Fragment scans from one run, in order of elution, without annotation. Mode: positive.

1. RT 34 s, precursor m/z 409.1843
• (86.0965, 1%)
• (133.0869, 1%)
• (163.0323, 1%)
• (165.0655, 1%)
• (223.9755, 1%)
• (260.9956, 1%)
• (314.9701, 1%)
• (327.9419, 1%)
• (349.1926, 2%)
• (350.1930, 1%)
• (365.1466, 1%)
• (391.4070, 1%)
• (407.1880, 13%)
• (409.1837, 100%)

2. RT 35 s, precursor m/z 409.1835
• (100.0773, 1%)
• (125.0927, 1%)
• (221.0947, 1%)
• (250.0165, 1%)
• (282.9985, 1%)
• (339.2230, 1%)
• (341.3761, 1%)
• (349.1775, 2%)
• (350.1487, 1%)
• (357.2227, 2%)
• (359.2540, 1%)
• (363.1787, 1%)
• (407.1872, 16%)
• (409.1835, 100%)

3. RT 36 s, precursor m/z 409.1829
• (86.1013, 1%)
• (138.9749, 1%)
• (147.0950, 1%)
• (166.0841, 1%)
• (217.1082, 1%)
• (229.0892, 1%)
• (234.9781, 1%)
• (294.9790, 1%)
• (339.2233, 1%)
• (349.1800, 3%)
• (377.0768, 1%)
• (407.1501, 4%)
• (407.1864, 21%)
• (409.1823, 100%)

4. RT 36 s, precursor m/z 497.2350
• (81.0354, 1%)
• (133.0843, 1%)
• (166.0857, 1%)
• (252.0679, 1%)
• (256.0722, 1%)
• (339.2199, 1%)
• (389.9926, 1%)
• (437.2397, 1%)
• (453.0662, 1%)
• (453.2077, 1%)
• (463.1405, 1%)
• (495.1407, 2%)
• (495.2404, 10%)
• (497.2356, 100%)

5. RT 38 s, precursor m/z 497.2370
• (120.0807, 1%)
• (151.0182, 1%)
• (166.0865, 1%)
• (204.9319, 1%)
• (235.0189, 1%)
• (335.1632, 1%)
• (363.0966, 1%)
• (373.2161, 1%)
• (437.2311, 2%)
• (454.2084, 1%)
• (495.1481, 1%)
• (495.2365, 12%)
• (495.3432, 1%)
• (497.2361, 100%)

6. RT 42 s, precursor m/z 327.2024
• (89.0599, 87%)
• (133.0858, 100%)
• (134.0891, 12%)
• (164.9846, 11%)
• (177.1100, 35%)
• (226.8953, 17%)
• (280.9387, 10%)
• (285.2783, 38%)
• (292.1255, 9%)
• (303.2890, 16%)
• (310.1272, 12%)
• (325.1216, 11%)
• (325.1499, 9%)
• (327.2063, 26%)

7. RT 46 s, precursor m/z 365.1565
• (131.9771, 3%)
• (134.0889, 4%)
• (137.0758, 4%)
• (168.9942, 7%)
• (169.0972, 4%)
• (171.0424, 4%)
• (227.1507, 4%)
• (263.0815, 4%)
• (299.1085, 4%)
• (305.1449, 7%)
• (337.2081, 5%)
• (363.1601, 74%)
• (363.2096, 4%)
• (365.1551, 100%)

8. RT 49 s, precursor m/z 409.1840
• (145.0496, 5%)
• (217.9681, 7%)
• (254.8880, 6%)
• (292.8661, 7%)
• (323.0176, 7%)
• (328.0935, 5%)
• (339.2247, 8%)
• (350.3643, 5%)
• (359.2487, 7%)
• (364.0662, 5%)
• (386.0150, 5%)
• (407.1868, 51%)
• (407.3233, 7%)
• (409.1868, 100%)

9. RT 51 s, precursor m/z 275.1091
• (93.0671, 7%)
• (99.9921, 8%)
• (109.1028, 7%)
• (119.0245, 8%)
• (137.8291, 10%)
• (181.0479, 7%)
• (183.0318, 9%)
• (191.1059, 8%)
• (204.0305, 9%)
• (204.9454, 7%)
• (214.9954, 10%)
• (230.0816, 12%)
• (248.0000, 7%)
• (275.1077, 100%)

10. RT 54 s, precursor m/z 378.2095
• (161.0132, 17%)
• (168.9976, 16%)
• (184.9885, 18%)
• (227.1988, 17%)
• (273.1152, 17%)
• (281.0886, 19%)
• (294.8017, 16%)
• (335.1663, 24%)
• (335.2679, 16%)
• (336.1844, 19%)
• (337.1861, 38%)
• (353.1712, 22%)
• (355.1898, 100%)
• (356.1857, 25%)

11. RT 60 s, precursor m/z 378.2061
• (89.0607, 23%)
• (105.0416, 21%)
• (138.9851, 25%)
• (206.0686, 23%)
• (275.0695, 34%)
• (305.0460, 28%)
• (334.1696, 29%)
• (335.1691, 60%)
• (337.1975, 21%)
• (338.2054, 21%)
• (353.1949, 24%)
• (355.1954, 100%)
• (356.1941, 37%)
• (361.4232, 26%)

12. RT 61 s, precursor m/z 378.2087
• (165.0369, 25%)
• (193.0011, 12%)
• (209.9906, 12%)
• (231.0321, 12%)
• (255.0690, 14%)
• (258.8685, 17%)
• (297.0715, 13%)
• (333.1675, 13%)
• (334.1612, 12%)
• (337.1741, 15%)
• (353.1801, 13%)
• (354.0082, 15%)
• (355.1960, 100%)
• (356.1988, 29%)

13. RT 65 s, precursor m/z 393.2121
• (99.1361, 5%)
• (149.0207, 9%)
• (155.0161, 6%)
• (233.9987, 6%)
• (252.0189, 7%)
• (268.7898, 5%)
• (283.1049, 6%)
• (305.8454, 5%)
• (307.0478, 6%)
• (307.1336, 8%)
• (329.1774, 11%)
• (347.1870, 23%)
• (366.1922, 7%)
• (393.2087, 100%)

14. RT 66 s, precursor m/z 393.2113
• (199.1631, 4%)
• (222.0782, 5%)
• (249.0768, 5%)
• (272.9076, 5%)
• (279.9689, 5%)
• (295.8123, 5%)
• (311.1873, 5%)
• (326.0383, 5%)
• (327.1821, 5%)
• (329.1766, 4%)
• (347.1866, 11%)
• (365.1970, 20%)
• (371.1882, 7%)
• (393.2102, 100%)

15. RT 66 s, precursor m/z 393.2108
• (101.9745, 8%)
• (149.0200, 21%)
• (162.0338, 12%)
• (214.9970, 8%)
• (228.9375, 7%)
• (244.0256, 7%)
• (317.8284, 8%)
• (329.1787, 12%)
• (345.2047, 8%)
• (347.1913, 19%)
• (365.1998, 8%)
• (391.0330, 7%)
• (391.2078, 7%)
• (393.2063, 100%)

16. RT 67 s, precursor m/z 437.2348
• (140.9982, 4%)
• (202.9759, 7%)
• (205.0473, 5%)
• (226.0109, 5%)
• (230.1063, 7%)
• (259.9656, 5%)
• (330.8564, 5%)
• (347.1823, 8%)
• (348.1948, 6%)
• (349.3460, 6%)
• (354.8258, 7%)
• (368.2112, 4%)
• (434.6880, 6%)
• (437.2361, 100%)

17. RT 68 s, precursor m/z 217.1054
• (100.9666, 7%)
• (116.0033, 8%)
• (121.0670, 9%)
• (130.0815, 9%)
• (137.1362, 12%)
• (144.0783, 14%)
• (145.0892, 10%)
• (172.9445, 8%)
• (173.9799, 8%)
• (176.9857, 7%)
• (182.1098, 13%)
• (186.0846, 12%)
• (205.9490, 9%)
• (217.1054, 100%)

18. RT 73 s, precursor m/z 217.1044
• (104.0752, 9%)
• (108.9509, 6%)
• (121.0639, 27%)
• (129.9710, 8%)
• (132.9946, 6%)
• (144.0814, 13%)
• (145.9561, 9%)
• (147.9719, 8%)
• (162.0915, 6%)
• (168.9284, 5%)
• (172.1202, 6%)
• (176.9707, 10%)
• (189.9385, 9%)
• (217.1024, 100%)

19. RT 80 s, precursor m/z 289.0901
• (99.9852, 12%)
• (109.0632, 12%)
• (141.0031, 11%)
• (151.0277, 11%)
• (153.0697, 12%)
• (159.0046, 12%)
• (159.0810, 12%)
• (186.9367, 16%)
• (198.0854, 12%)
• (198.1092, 11%)
• (203.0210, 11%)
• (213.9936, 21%)
• (283.0390, 15%)
• (289.0936, 100%)

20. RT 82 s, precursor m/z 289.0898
• (95.0859, 11%)
• (107.0482, 8%)
• (118.0648, 10%)
• (119.0145, 8%)
• (140.1042, 7%)
• (162.8812, 10%)
• (204.9762, 7%)
• (217.9805, 7%)
• (222.0271, 8%)
• (231.0817, 10%)
• (237.9160, 10%)
• (256.9160, 8%)
• (278.1025, 7%)
• (289.0887, 100%)

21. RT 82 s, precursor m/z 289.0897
• (102.9677, 14%)
• (139.0059, 26%)
• (139.9949, 12%)
• (162.9790, 11%)
• (177.0377, 12%)
• (180.9920, 20%)
• (182.0810, 11%)
• (183.0045, 16%)
• (204.0142, 8%)
• (225.9687, 17%)
• (234.9943, 11%)
• (264.8706, 8%)
• (282.8819, 20%)
• (289.0903, 100%)

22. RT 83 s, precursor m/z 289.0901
• (91.0568, 13%)
• (94.0321, 12%)
• (104.0616, 10%)
• (131.9722, 13%)
• (178.0072, 12%)
• (198.8251, 10%)
• (222.0264, 18%)
• (234.9508, 10%)
• (241.1587, 10%)
• (244.8650, 14%)
• (251.0900, 10%)
• (259.9007, 17%)
• (264.9140, 10%)
• (289.0904, 100%)

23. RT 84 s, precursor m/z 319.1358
• (93.0704, 9%)
• (142.0464, 10%)
• (148.1141, 13%)
• (165.0744, 11%)
• (168.9877, 9%)
• (211.0843, 13%)
• (226.9717, 9%)
• (227.9466, 13%)
• (229.0670, 13%)
• (261.1335, 11%)
• (300.1592, 9%)
• (301.1350, 12%)
• (311.8631, 9%)
• (319.1378, 100%)

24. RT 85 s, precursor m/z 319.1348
• (109.0992, 14%)
• (131.0663, 10%)
• (150.9479, 11%)
• (171.1344, 9%)
• (186.0770, 12%)
• (187.1114, 10%)
• (199.8700, 9%)
• (223.0916, 11%)
• (229.0807, 10%)
• (272.8573, 11%)
• (284.1527, 11%)
• (285.0550, 11%)
• (296.9263, 9%)
• (319.1352, 100%)

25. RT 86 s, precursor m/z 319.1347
• (88.0744, 8%)
• (121.0270, 8%)
• (173.9975, 8%)
• (188.0977, 9%)
• (190.8807, 8%)
• (211.0836, 13%)
• (241.0992, 9%)
• (244.0994, 8%)
• (268.8956, 7%)
• (272.8527, 8%)
• (273.1373, 8%)
• (294.8957, 7%)
• (297.0723, 8%)
• (319.1352, 100%)

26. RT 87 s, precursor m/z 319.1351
• (120.9637, 6%)
• (132.9572, 6%)
• (153.0983, 9%)
• (163.1454, 6%)
• (187.0177, 7%)
• (198.0774, 6%)
• (231.1572, 6%)
• (271.0232, 6%)
• (272.0435, 5%)
• (279.0015, 6%)
• (301.1252, 6%)
• (302.1304, 8%)
• (317.0583, 8%)
• (319.1360, 100%)

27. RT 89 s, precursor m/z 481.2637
• (167.0832, 7%)
• (181.0256, 11%)
• (228.0314, 8%)
• (236.9929, 7%)
• (333.1545, 7%)
• (347.2840, 10%)
• (357.1779, 7%)
• (368.0358, 8%)
• (425.2043, 7%)
• (425.3438, 13%)
• (435.3179, 9%)
• (445.0941, 7%)
• (463.9744, 8%)
• (481.2597, 100%)

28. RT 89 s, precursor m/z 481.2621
• (81.0689, 8%)
• (130.0670, 8%)
• (143.9868, 8%)
• (177.0029, 8%)
• (193.0313, 8%)
• (224.9561, 7%)
• (248.0958, 8%)
• (336.0726, 11%)
• (375.1564, 8%)
• (412.6888, 8%)
• (423.9205, 9%)
• (472.7222, 7%)
• (472.8772, 7%)
• (481.2643, 100%)

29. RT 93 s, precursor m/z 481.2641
• (108.0539, 6%)
• (179.1249, 10%)
• (181.0124, 7%)
• (202.8860, 7%)
• (213.0325, 6%)
• (275.0110, 7%)
• (315.0525, 8%)
• (335.1666, 7%)
• (423.2298, 6%)
• (431.9679, 8%)
• (459.1207, 8%)
• (478.1954, 9%)
• (479.2232, 6%)
• (481.2574, 100%)

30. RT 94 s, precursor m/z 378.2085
• (97.1015, 16%)
• (200.0083, 13%)
• (227.2006, 24%)
• (231.0864, 19%)
• (333.1436, 12%)
• (335.1624, 45%)
• (340.3225, 19%)
• (353.1819, 35%)
• (355.1931, 100%)
• (356.1982, 19%)
• (357.1944, 17%)
• (363.1510, 16%)
• (376.1364, 13%)
• (376.2048, 13%)

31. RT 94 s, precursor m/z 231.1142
• (85.1040, 15%)
• (91.0525, 20%)
• (130.0679, 17%)
• (137.0330, 18%)
• (137.1287, 18%)
• (158.0959, 100%)
• (168.0807, 27%)
• (168.9229, 15%)
• (175.1189, 22%)
• (207.9477, 19%)
• (210.9258, 18%)
• (213.0728, 17%)
• (214.0817, 33%)
• (218.0426, 17%)

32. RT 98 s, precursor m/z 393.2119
• (93.0692, 6%)
• (119.0826, 4%)
• (127.9949, 5%)
• (192.0320, 6%)
• (193.0695, 5%)
• (227.2018, 8%)
• (326.1508, 5%)
• (329.1738, 8%)
• (330.1871, 5%)
• (330.6644, 6%)
• (334.2175, 5%)
• (337.9037, 5%)
• (347.1826, 15%)
• (393.2079, 100%)

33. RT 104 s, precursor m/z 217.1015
• (85.0998, 13%)
• (104.0693, 23%)
• (110.0789, 15%)
• (131.9714, 20%)
• (144.0811, 67%)
• (158.9842, 13%)
• (174.9524, 11%)
• (182.9980, 13%)
• (192.9811, 15%)
• (194.9927, 11%)
• (198.1056, 20%)
• (200.1237, 15%)
• (212.9956, 13%)
• (217.1026, 100%)

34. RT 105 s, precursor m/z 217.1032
• (88.9495, 10%)
• (90.9460, 12%)
• (95.0528, 14%)
• (101.0729, 15%)
• (102.9719, 16%)
• (121.1019, 11%)
• (130.0670, 13%)
• (140.9516, 11%)
• (144.0802, 100%)
• (145.0841, 29%)
• (170.9613, 14%)
• (180.0983, 12%)
• (183.9824, 14%)
• (217.1025, 69%)

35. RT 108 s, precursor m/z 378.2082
• (121.0999, 14%)
• (154.0122, 15%)
• (175.0929, 15%)
• (235.0599, 14%)
• (265.0834, 18%)
• (283.1729, 19%)
• (304.1132, 14%)
• (333.1548, 19%)
• (335.1663, 23%)
• (337.1842, 31%)
• (355.1937, 100%)
• (356.1986, 18%)
• (358.0828, 15%)
• (361.2285, 17%)

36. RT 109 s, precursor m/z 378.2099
• (150.0647, 14%)
• (152.0246, 16%)
• (155.0147, 29%)
• (173.9975, 27%)
• (205.0154, 16%)
• (211.0061, 15%)
• (255.9439, 18%)
• (313.1999, 19%)
• (333.1726, 33%)
• (335.1642, 17%)
• (338.1866, 17%)
• (344.9034, 29%)
• (353.1870, 37%)
• (355.1926, 100%)

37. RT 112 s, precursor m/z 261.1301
• (125.0010, 5%)
• (142.0650, 12%)
• (170.0993, 8%)
• (171.0617, 6%)
• (183.0523, 7%)
• (202.0584, 8%)
• (211.2630, 8%)
• (216.0299, 6%)
• (236.9457, 5%)
• (236.9920, 7%)
• (243.1928, 6%)
• (251.9274, 7%)
• (259.1167, 16%)
• (261.1312, 100%)

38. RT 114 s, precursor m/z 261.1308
• (109.0964, 11%)
• (112.0454, 9%)
• (140.0914, 16%)
• (151.0256, 11%)
• (154.0662, 10%)
• (184.0935, 12%)
• (194.8882, 7%)
• (200.9839, 8%)
• (216.9821, 8%)
• (233.0105, 7%)
• (235.0479, 11%)
• (243.1137, 12%)
• (254.9523, 12%)
• (261.1339, 100%)

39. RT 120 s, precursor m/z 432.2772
• (89.0571, 40%)
• (131.0707, 30%)
• (133.0853, 62%)
• (158.0048, 16%)
• (189.0184, 18%)
• (282.9800, 17%)
• (327.1927, 20%)
• (335.1664, 17%)
• (366.2168, 19%)
• (372.2339, 19%)
• (376.3990, 18%)
• (386.9523, 19%)
• (397.2490, 28%)
• (415.2539, 100%)

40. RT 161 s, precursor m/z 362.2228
• (80.0536, 24%)
• (87.0421, 8%)
• (89.0586, 100%)
• (90.0627, 4%)
• (102.0668, 32%)
• (107.0701, 4%)
• (111.0725, 5%)
• (124.0804, 18%)
• (131.0703, 5%)
• (133.0852, 93%)
• (134.0886, 5%)
• (146.0936, 10%)
• (155.0996, 8%)
• (177.1121, 23%)

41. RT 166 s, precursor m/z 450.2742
• (80.0534, 9%)
• (87.0430, 13%)
• (89.0591, 100%)
• (102.0668, 25%)
• (124.0811, 13%)
• (133.0858, 74%)
• (134.0885, 6%)
• (144.0782, 6%)
• (155.0996, 17%)
• (177.1116, 27%)
• (188.1017, 6%)
• (199.1237, 6%)
• (221.1361, 6%)
• (447.2307, 7%)

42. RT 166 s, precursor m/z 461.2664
• (87.0433, 11%)
• (89.0586, 100%)
• (124.0799, 6%)
• (133.0858, 78%)
• (134.0875, 5%)
• (144.0765, 14%)
• (146.0950, 5%)
• (155.0995, 11%)
• (166.0904, 11%)
• (177.1122, 29%)
• (188.1028, 10%)
• (210.1175, 5%)
• (221.1355, 11%)
• (283.1769, 5%)

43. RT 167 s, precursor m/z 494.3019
• (80.0545, 16%)
• (87.0425, 18%)
• (89.0586, 100%)
• (90.0610, 6%)
• (102.0670, 27%)
• (107.0703, 6%)
• (124.0805, 23%)
• (133.0859, 87%)
• (144.0782, 7%)
• (146.0936, 8%)
• (155.1003, 18%)
• (177.1119, 39%)
• (199.1261, 11%)
• (491.2795, 6%)

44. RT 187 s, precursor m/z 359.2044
• (107.0848, 8%)
• (121.0637, 5%)
• (133.0963, 11%)
• (141.0696, 5%)
• (143.0956, 5%)
• (145.0447, 5%)
• (175.0789, 4%)
• (250.1607, 5%)
• (283.1613, 4%)
• (322.1961, 4%)
• (356.7593, 6%)
• (357.2155, 6%)
• (357.2594, 8%)
• (359.2041, 100%)

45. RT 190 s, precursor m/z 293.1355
• (77.0385, 11%)
• (111.0824, 11%)
• (119.0872, 17%)
• (138.1369, 9%)
• (139.0667, 9%)
• (151.1055, 10%)
• (194.1713, 9%)
• (223.9408, 10%)
• (233.1202, 18%)
• (234.1171, 11%)
• (235.1333, 18%)
• (271.1329, 10%)
• (291.1233, 20%)
• (293.1369, 100%)

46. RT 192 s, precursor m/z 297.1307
• (95.0851, 22%)
• (133.0974, 6%)
• (143.1103, 5%)
• (148.0591, 5%)
• (176.1080, 7%)
• (195.1471, 5%)
• (215.1250, 8%)
• (235.1297, 26%)
• (237.1140, 24%)
• (240.1127, 5%)
• (257.2552, 6%)
• (268.8578, 5%)
• (295.1501, 68%)
• (297.1313, 100%)

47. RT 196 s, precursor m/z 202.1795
• (121.1035, 2%)
• (129.0724, 2%)
• (155.9787, 2%)
• (156.1768, 6%)
• (174.1865, 57%)
• (175.1909, 2%)
• (183.1423, 2%)
• (184.1694, 16%)
• (184.2112, 4%)
• (194.1238, 2%)
• (199.9664, 1%)
• (202.1811, 100%)

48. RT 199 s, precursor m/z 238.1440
• (96.0822, 2%)
• (108.0858, 2%)
• (109.0653, 3%)
• (119.0835, 4%)
• (135.1043, 2%)
• (136.1125, 16%)
• (137.0950, 3%)
• (148.0764, 8%)
• (177.1245, 3%)
• (178.1228, 72%)
• (179.1266, 10%)
• (204.1266, 2%)
• (238.1441, 100%)

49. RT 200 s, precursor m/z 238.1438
• (89.0580, 2%)
• (94.0625, 2%)
• (97.0235, 3%)
• (115.0564, 3%)
• (116.9870, 3%)
• (135.0798, 3%)
• (136.1128, 12%)
• (148.0784, 10%)
• (150.1267, 2%)
• (159.1203, 2%)
• (178.1215, 58%)
• (179.1248, 10%)
• (185.8761, 2%)
• (238.1443, 100%)

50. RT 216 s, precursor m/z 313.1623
• (114.1007, 2%)
• (153.0531, 8%)
• (191.1067, 5%)
• (195.1758, 2%)
• (209.1153, 14%)
• (237.1091, 20%)
• (238.1253, 4%)
• (255.1177, 4%)
• (261.2185, 2%)
• (277.2160, 3%)
• (279.2336, 3%)
• (293.1733, 2%)
• (311.1780, 6%)
• (313.1611, 100%)

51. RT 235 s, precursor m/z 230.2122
• (90.0560, 4%)
• (109.1018, 1%)
• (146.1258, 1%)
• (177.1262, 1%)
• (184.2048, 6%)
• (202.2177, 36%)
• (203.2137, 4%)
• (212.2021, 15%)
• (213.2098, 1%)
• (230.2125, 100%)

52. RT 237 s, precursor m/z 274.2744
• (81.0694, 2%)
• (88.0742, 4%)
• (106.0843, 4%)
• (132.1506, 2%)
• (210.1877, 2%)
• (212.1998, 13%)
• (212.2355, 2%)
• (213.2041, 2%)
• (226.1248, 2%)
• (230.1882, 2%)
• (231.1783, 2%)
• (246.2483, 2%)
• (256.2675, 4%)
• (274.2749, 100%)

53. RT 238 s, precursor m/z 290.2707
• (88.0756, 17%)
• (106.0865, 14%)
• (121.0984, 3%)
• (134.9083, 4%)
• (159.1244, 4%)
• (203.1259, 4%)
• (226.2222, 3%)
• (227.2009, 3%)
• (230.2151, 5%)
• (242.2451, 21%)
• (243.2500, 4%)
• (271.1394, 3%)
• (288.2479, 3%)
• (290.2697, 100%)

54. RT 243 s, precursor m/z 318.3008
• (81.0682, 7%)
• (90.0531, 5%)
• (95.0794, 6%)
• (154.0636, 7%)
• (177.1335, 5%)
• (181.1599, 6%)
• (212.1969, 7%)
• (218.1869, 6%)
• (232.9623, 5%)
• (238.2587, 5%)
• (256.2632, 38%)
• (258.2714, 5%)
• (280.2626, 5%)
• (318.3012, 100%)

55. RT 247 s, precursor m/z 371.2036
• (93.0712, 4%)
• (121.0990, 3%)
• (131.0858, 4%)
• (133.0990, 6%)
• (147.1201, 4%)
• (161.1299, 3%)
• (183.1155, 3%)
• (211.1453, 4%)
• (213.1678, 4%)
• (247.1720, 3%)
• (319.2408, 3%)
• (337.2518, 8%)
• (355.2628, 22%)
• (371.2037, 100%)

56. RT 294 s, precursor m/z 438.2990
• (84.0817, 9%)
• (98.9813, 7%)
• (155.0112, 12%)
• (199.1688, 48%)
• (200.1664, 8%)
• (266.2828, 63%)
• (267.2876, 12%)
• (284.2960, 29%)
• (364.2564, 7%)
• (379.2059, 7%)
• (379.2391, 7%)
• (420.2838, 22%)
• (436.3453, 5%)
• (438.2997, 100%)

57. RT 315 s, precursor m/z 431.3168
• (113.0591, 6%)
• (145.1018, 6%)
• (147.1170, 8%)
• (161.1324, 21%)
• (201.1632, 6%)
• (253.1956, 24%)
• (271.2051, 100%)
• (272.2079, 16%)
• (355.2677, 14%)
• (413.3067, 70%)
• (414.3096, 16%)
• (429.2913, 15%)
• (429.3175, 16%)
• (431.3154, 70%)

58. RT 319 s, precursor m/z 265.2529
• (81.0697, 19%)
• (83.0847, 18%)
• (93.0699, 9%)
• (95.0849, 17%)
• (97.0643, 7%)
• (97.1009, 13%)
• (109.1011, 11%)
• (111.0799, 6%)
• (111.1153, 7%)
• (121.1009, 21%)
• (135.1153, 18%)
• (149.1319, 11%)
• (247.2416, 48%)
• (265.2528, 100%)

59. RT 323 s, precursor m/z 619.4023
• (89.0590, 3%)
• (93.0720, 1%)
• (133.0864, 3%)
• (227.1969, 1%)
• (321.2441, 2%)
• (561.3986, 4%)
• (562.4075, 1%)
• (617.3169, 1%)
• (617.3869, 52%)
• (619.4005, 100%)

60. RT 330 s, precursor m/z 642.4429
• (89.0592, 3%)
• (133.0855, 2%)
• (205.1055, 3%)
• (227.2008, 100%)
• (228.2032, 13%)
• (285.2588, 3%)
• (639.3362, 11%)
• (640.3494, 4%)
• (642.4435, 28%)

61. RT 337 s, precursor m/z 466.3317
• (89.0613, 2%)
• (155.0097, 7%)
• (165.0905, 4%)
• (198.0533, 3%)
• (227.2010, 100%)
• (228.2034, 14%)
• (229.2031, 2%)
• (294.3166, 22%)
• (295.3211, 8%)
• (312.3251, 8%)
• (392.2917, 3%)
• (423.2894, 2%)
• (448.3156, 8%)
• (466.3314, 50%)

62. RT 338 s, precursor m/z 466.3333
• (89.0593, 3%)
• (133.0850, 2%)
• (227.2006, 100%)
• (228.2044, 16%)
• (255.2324, 4%)
• (294.3153, 6%)
• (312.3275, 3%)
• (466.3315, 13%)

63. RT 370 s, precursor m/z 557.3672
• (81.0702, 1%)
• (119.0911, 1%)
• (124.0817, 1%)
• (133.0844, 2%)
• (255.2298, 5%)
• (256.2350, 2%)
• (259.2406, 2%)
• (308.1508, 1%)
• (413.2578, 2%)
• (501.3741, 1%)
• (554.2705, 1%)
• (554.4161, 1%)
• (555.3608, 3%)
• (557.3677, 100%)

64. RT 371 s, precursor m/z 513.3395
• (83.0849, 1%)
• (95.0858, 1%)
• (127.0372, 1%)
• (142.9388, 1%)
• (160.0764, 1%)
• (163.1461, 1%)
• (227.1991, 1%)
• (238.1425, 1%)
• (255.2325, 1%)
• (369.2209, 1%)
• (382.2195, 1%)
• (438.2854, 1%)
• (511.3230, 1%)
• (513.3399, 100%)

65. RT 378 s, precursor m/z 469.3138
• (97.0981, 1%)
• (109.1009, 1%)
• (119.0839, 1%)
• (123.1182, 1%)
• (125.0956, 1%)
• (135.1141, 1%)
• (145.1011, 1%)
• (161.9820, 1%)
• (165.1629, 1%)
• (191.1783, 1%)
• (289.2881, 1%)
• (467.2597, 1%)
• (467.2989, 2%)
• (469.3141, 100%)

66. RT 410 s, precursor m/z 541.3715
• (392.1952, 2%)
• (406.2125, 2%)
• (407.2171, 2%)
• (408.2282, 2%)
• (422.2435, 2%)
• (436.2203, 2%)
• (436.2523, 2%)
• (438.2698, 2%)
• (450.2395, 3%)
• (509.2514, 2%)
• (510.2922, 3%)
• (538.2890, 25%)
• (539.2888, 6%)
• (541.3710, 100%)

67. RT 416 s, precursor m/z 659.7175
• (89.0965, 2%)
• (95.1249, 2%)
• (109.1466, 1%)
• (117.1406, 2%)
• (121.1526, 1%)
• (133.1407, 2%)
• (241.2827, 2%)
• (403.3654, 2%)
• (613.6879, 1%)
• (656.7228, 6%)
• (656.7740, 2%)
• (657.6554, 1%)
• (657.7344, 18%)
• (659.7177, 100%)

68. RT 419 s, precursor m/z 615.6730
• (81.1031, 1%)
• (87.0811, 1%)
• (89.0961, 2%)
• (95.1256, 2%)
• (109.1469, 1%)
• (119.1359, 1%)
• (161.2022, 1%)
• (211.1888, 1%)
• (348.4087, 2%)
• (359.3223, 1%)
• (569.6432, 2%)
• (600.7264, 2%)
• (613.6940, 11%)
• (615.6726, 100%)

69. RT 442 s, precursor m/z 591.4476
• (171.1377, 96%)
• (172.1410, 9%)
• (199.1695, 3%)
• (227.2006, 100%)
• (228.2033, 13%)
• (311.2942, 14%)
• (312.2991, 2%)

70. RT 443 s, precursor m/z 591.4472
• (89.0603, 3%)
• (171.1376, 90%)
• (172.1416, 8%)
• (199.1698, 3%)
• (227.2005, 100%)
• (228.2035, 13%)
• (311.2949, 26%)
• (312.2976, 6%)
• (366.2675, 2%)

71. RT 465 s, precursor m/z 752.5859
• (89.0587, 3%)
• (143.1062, 6%)
• (171.1378, 92%)
• (172.1403, 7%)
• (199.1696, 53%)
• (200.1730, 10%)
• (227.2007, 56%)
• (228.2044, 10%)
• (255.2317, 91%)
• (256.2369, 18%)
• (283.2635, 8%)
• (339.3260, 15%)
• (749.5280, 5%)
• (752.5897, 100%)

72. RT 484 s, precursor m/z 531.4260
• (171.1378, 80%)
• (172.1427, 4%)
• (199.1696, 28%)
• (200.1704, 2%)
• (227.2015, 24%)
• (228.2017, 4%)
• (255.2322, 100%)
• (256.2352, 12%)
• (257.2420, 2%)
• (311.2972, 2%)

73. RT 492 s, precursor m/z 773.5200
• (117.0890, 2%)
• (171.1383, 42%)
• (175.1312, 1%)
• (199.1709, 5%)
• (227.2009, 66%)
• (255.2334, 6%)
• (283.2635, 52%)
• (309.2790, 1%)
• (311.2950, 2%)
• (770.5959, 3%)
• (771.5223, 7%)
• (771.5928, 2%)
• (773.5220, 100%)

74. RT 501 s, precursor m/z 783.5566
• (171.1385, 9%)
• (172.1401, 2%)
• (199.1686, 3%)
• (227.1995, 43%)
• (228.2035, 9%)
• (255.2316, 4%)
• (283.2616, 6%)
• (309.2799, 3%)
• (310.2801, 3%)
• (311.2900, 3%)
• (367.3559, 4%)
• (780.6162, 6%)
• (781.6260, 5%)
• (783.5578, 100%)

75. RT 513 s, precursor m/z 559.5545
• (171.1671, 21%)
• (199.2037, 6%)
• (227.2397, 100%)
• (228.2440, 9%)
• (255.2745, 15%)
• (283.3133, 25%)
• (284.3141, 5%)
• (556.6252, 2%)

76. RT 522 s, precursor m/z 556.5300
• (83.0840, 5%)
• (95.0844, 4%)
• (252.2699, 5%)
• (254.2495, 5%)
• (266.2845, 17%)
• (270.2786, 9%)
• (284.2949, 26%)
• (285.2998, 5%)
• (302.3062, 6%)
• (520.5070, 16%)
• (538.5198, 100%)
• (539.5221, 23%)
• (540.5239, 6%)
• (556.5312, 62%)

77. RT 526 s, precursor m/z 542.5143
• (81.0688, 3%)
• (83.0846, 2%)
• (240.2690, 5%)
• (252.2686, 15%)
• (253.2747, 3%)
• (270.2797, 20%)
• (271.2857, 3%)
• (272.2592, 8%)
• (288.2908, 3%)
• (506.4934, 7%)
• (524.5051, 100%)
• (525.5087, 23%)
• (526.5115, 5%)
• (542.5151, 29%)

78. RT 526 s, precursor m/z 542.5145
• (81.0686, 4%)
• (95.0854, 3%)
• (240.2692, 5%)
• (252.2692, 17%)
• (253.2702, 4%)
• (270.2795, 22%)
• (271.2833, 4%)
• (272.2570, 9%)
• (288.2875, 3%)
• (506.4929, 9%)
• (524.5043, 100%)
• (525.5057, 25%)
• (526.5049, 4%)
• (542.5136, 23%)

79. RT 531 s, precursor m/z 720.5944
• (171.1375, 13%)
• (199.1689, 11%)
• (227.2004, 83%)
• (228.2039, 13%)
• (255.2314, 100%)
• (256.2351, 15%)
• (257.2385, 2%)
• (283.2639, 11%)
• (309.2780, 2%)
• (311.2938, 13%)
• (720.5970, 33%)

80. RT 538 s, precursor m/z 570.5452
• (95.0831, 4%)
• (109.1000, 5%)
• (266.2831, 14%)
• (280.3028, 7%)
• (284.2947, 25%)
• (298.3120, 8%)
• (534.5220, 14%)
• (535.5318, 4%)
• (550.5135, 9%)
• (552.5353, 100%)
• (553.5377, 22%)
• (554.5444, 6%)
• (567.4626, 5%)
• (570.5455, 75%)

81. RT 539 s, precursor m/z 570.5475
• (83.0847, 5%)
• (95.0851, 8%)
• (266.2852, 12%)
• (272.2576, 4%)
• (280.2997, 8%)
• (284.2958, 17%)
• (285.3000, 5%)
• (298.3112, 15%)
• (534.5276, 15%)
• (550.5198, 6%)
• (552.5370, 100%)
• (553.5389, 28%)
• (554.5472, 6%)
• (570.5474, 62%)

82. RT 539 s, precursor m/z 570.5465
• (95.0835, 6%)
• (266.2845, 14%)
• (280.3010, 13%)
• (284.2936, 18%)
• (285.2977, 5%)
• (298.3115, 20%)
• (302.3066, 5%)
• (510.4879, 4%)
• (534.5268, 19%)
• (535.5283, 6%)
• (552.5352, 100%)
• (553.5406, 28%)
• (554.5452, 8%)
• (570.5476, 64%)

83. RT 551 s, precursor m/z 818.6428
• (227.2001, 100%)
• (228.2036, 13%)
• (309.2785, 79%)
• (310.2816, 18%)
• (814.6083, 44%)
• (815.6112, 23%)
• (816.6096, 6%)

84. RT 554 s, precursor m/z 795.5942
• (227.1996, 10%)
• (228.2040, 3%)
• (255.2317, 4%)
• (256.2363, 1%)
• (283.2617, 6%)
• (284.2635, 2%)
• (309.2792, 1%)
• (310.2817, 1%)
• (791.6370, 1%)
• (792.6525, 16%)
• (793.6561, 9%)
• (795.5944, 100%)

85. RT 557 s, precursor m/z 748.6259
• (95.0837, 2%)
• (171.1395, 2%)
• (199.1651, 4%)
• (227.2008, 72%)
• (228.2022, 8%)
• (255.2317, 37%)
• (256.2372, 5%)
• (283.2633, 53%)
• (284.2698, 11%)
• (309.2802, 5%)
• (310.2845, 3%)
• (311.2883, 4%)
• (746.6016, 2%)
• (748.6282, 100%)

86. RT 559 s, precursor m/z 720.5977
• (123.1162, 4%)
• (199.1690, 18%)
• (227.0632, 5%)
• (227.1998, 58%)
• (228.2055, 10%)
• (255.2309, 43%)
• (256.2353, 5%)
• (283.2649, 100%)
• (284.2698, 23%)
• (309.2827, 6%)
• (311.2957, 23%)
• (407.3081, 6%)
• (702.6520, 5%)
• (720.5891, 52%)

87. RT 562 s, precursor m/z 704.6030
• (86.0965, 8%)
• (199.1690, 11%)
• (227.1988, 77%)
• (228.2008, 11%)
• (241.1487, 7%)
• (244.1599, 7%)
• (255.2322, 53%)
• (256.2341, 7%)
• (283.2620, 100%)
• (284.2582, 9%)
• (309.2725, 22%)
• (312.2996, 10%)
• (322.1584, 9%)
• (415.3419, 7%)

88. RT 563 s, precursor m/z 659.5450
• (109.0616, 3%)
• (199.1655, 18%)
• (227.1993, 100%)
• (228.2016, 13%)
• (255.2301, 65%)
• (256.2312, 11%)
• (257.2352, 4%)
• (282.2788, 3%)
• (283.2621, 99%)
• (284.2675, 24%)
• (311.2877, 4%)
• (312.2972, 5%)
• (400.3623, 5%)
• (656.5502, 3%)

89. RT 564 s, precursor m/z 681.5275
• (181.0513, 3%)
• (227.2014, 9%)
• (264.2676, 9%)
• (309.2772, 21%)
• (311.2988, 4%)
• (392.3978, 3%)
• (425.2826, 3%)
• (519.0505, 3%)
• (661.6611, 3%)
• (664.6272, 6%)
• (664.6710, 3%)
• (665.6252, 5%)
• (678.3989, 3%)
• (681.5274, 100%)

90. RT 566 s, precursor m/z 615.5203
• (83.0851, 4%)
• (125.1386, 2%)
• (183.1791, 2%)
• (227.2000, 94%)
• (228.1998, 4%)
• (255.1520, 2%)
• (255.2304, 62%)
• (256.2370, 15%)
• (276.1994, 2%)
• (283.2635, 100%)
• (284.2645, 8%)
• (285.2753, 2%)
• (357.2816, 2%)
• (613.3403, 3%)

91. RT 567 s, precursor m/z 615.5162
• (199.1688, 3%)
• (227.1999, 88%)
• (228.2013, 8%)
• (255.2312, 51%)
• (256.2347, 9%)
• (283.2632, 100%)
• (284.2652, 16%)
• (285.2654, 3%)
• (311.2962, 2%)
• (358.2849, 2%)
• (612.5907, 2%)
• (613.3348, 3%)

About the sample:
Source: Homo sapiens
Acquired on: maXis
Study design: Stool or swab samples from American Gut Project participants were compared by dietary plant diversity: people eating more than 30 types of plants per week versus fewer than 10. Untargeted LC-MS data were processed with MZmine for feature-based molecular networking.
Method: maXis QTOF LC-MS
Study: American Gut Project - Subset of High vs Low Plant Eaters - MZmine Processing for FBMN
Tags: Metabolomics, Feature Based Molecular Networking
